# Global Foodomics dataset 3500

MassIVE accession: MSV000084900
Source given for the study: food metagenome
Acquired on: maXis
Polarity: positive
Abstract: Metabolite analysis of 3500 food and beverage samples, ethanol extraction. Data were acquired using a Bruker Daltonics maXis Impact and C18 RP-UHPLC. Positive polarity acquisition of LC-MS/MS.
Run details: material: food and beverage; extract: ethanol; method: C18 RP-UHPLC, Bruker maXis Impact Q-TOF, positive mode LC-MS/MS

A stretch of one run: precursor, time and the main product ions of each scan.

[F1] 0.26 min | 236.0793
84.0824 33
87.0429 24
110.0721 100
111.0728 31
118.0864 23
149.0091 38
162.0433 57
177.0660 42

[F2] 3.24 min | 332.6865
84.0451 30
86.0968 36
120.0794 10
129.1029 14
130.0506 34
136.0752 100
137.0781 9
138.0563 6
149.0591 17
175.1219 7
241.0804 10
249.1586 48
250.1641 11
277.1530 14

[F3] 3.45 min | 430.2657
72.0814 5
129.0686 6
132.1013 6
203.1403 6
228.1345 12
271.0600 100
272.0640 12

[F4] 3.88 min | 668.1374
227.1776 8
244.1297 26
245.1336 5
255.0623 16
271.0601 67
272.0645 13
326.2430 12
363.0400 12
455.0862 5
510.2208 7
579.0602 13
597.0684 11
622.0297 100
623.0287 12

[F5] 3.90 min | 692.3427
147.0770 39
217.1286 54
228.1758 34
245.1164 100
246.1344 56
275.1751 29
302.1520 50
303.1643 43
359.2198 41
433.1877 29
518.2803 31
546.2822 29
564.3009 44
690.3769 34

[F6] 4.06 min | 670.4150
311.1384 13
337.1186 100
338.1230 57
339.1325 21
369.1432 28
370.1488 17
371.1587 12
452.2180 26
478.1973 54
479.1989 20
510.2227 39
511.2249 16
622.0300 17
635.2697 12

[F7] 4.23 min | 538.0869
271.0601 75
272.0623 15
293.0423 100
294.0472 10
345.0269 13
363.0377 20
364.0450 4
455.0949 11
497.1050 7

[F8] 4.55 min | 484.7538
217.1345 4
231.1146 4
255.0645 100
256.0671 20
466.2739 11

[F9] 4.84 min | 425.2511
271.0563 11
345.0269 3
363.0367 4
423.2367 6
425.2513 100

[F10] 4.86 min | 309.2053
153.0167 5
215.0707 7
271.0598 100
272.0609 13

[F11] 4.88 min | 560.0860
271.0603 100
272.0627 16
293.0410 89
294.0447 10
311.0527 5
327.0171 8
345.0277 21
363.0380 40
364.0402 6

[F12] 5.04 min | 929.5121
129.0534 15
141.0152 20
147.0658 15
205.1582 13
207.1741 18
217.1940 13
233.1878 16
381.3163 12
421.3458 56
422.3478 14
439.3569 100
440.3613 30
457.3682 75
458.3677 20

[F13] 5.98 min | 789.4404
184.0725 18
185.0723 3
313.0555 3
331.0631 35
332.0647 4
481.3686 2
644.0188 3
786.5727 2
787.6057 2
789.4409 100

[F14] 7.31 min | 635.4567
261.1000 4
337.2054 39
339.1972 8
340.1939 6
355.2160 100
356.2187 16
369.1927 5
370.2012 7
373.2288 9
635.4576 5

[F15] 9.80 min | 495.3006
362.2029 1
495.2998 100

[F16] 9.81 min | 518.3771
305.1298 15
306.1298 5
361.1929 100
362.1950 18
417.2557 40
418.2610 10
473.3224 9
474.3234 10

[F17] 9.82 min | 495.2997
184.0749 11
495.2980 100

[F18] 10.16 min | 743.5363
184.0725 25
195.0032 10
265.2492 9
306.2798 21
308.2939 25
310.3084 8
598.4927 13
599.4964 48
600.4997 9
601.5188 58
602.5261 21
603.5317 11
605.5514 100
606.5549 32

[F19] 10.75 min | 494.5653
187.0362 6
318.7896 5
426.7922 4
478.5027 4
494.5686 100

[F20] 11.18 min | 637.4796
339.2852 2
637.4790 100

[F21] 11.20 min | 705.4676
637.4810 100
638.4832 40
639.4889 13

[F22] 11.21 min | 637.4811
637.4796 100

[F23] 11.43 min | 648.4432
647.4258 23
647.7615 27
648.1025 88
648.4418 100
648.7757 46

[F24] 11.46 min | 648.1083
632.0896 4
632.7563 7
645.5536 6
648.1044 100

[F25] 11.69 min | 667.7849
447.2984 6
651.4448 6
667.7840 100

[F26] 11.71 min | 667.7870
380.2556 6
651.7695 7
667.7836 100

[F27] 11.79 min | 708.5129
439.2069 6
495.2648 57
496.2676 21
551.3275 86
552.3333 36
553.3287 10
607.3908 100
608.3972 39
609.3990 10
663.4572 93
664.4588 48
665.4612 14

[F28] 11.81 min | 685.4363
685.2656 1
685.4364 100

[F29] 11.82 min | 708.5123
439.2059 8
495.2668 58
496.2713 19
551.3293 88
552.3334 36
553.3355 5
607.3920 100
608.3925 40
609.3990 8
663.4545 87
664.4559 45
665.4580 10

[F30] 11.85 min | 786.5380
123.0906 5
124.0866 100
125.0824 29
184.0728 91
185.0777 13
663.4507 8
784.4771 18
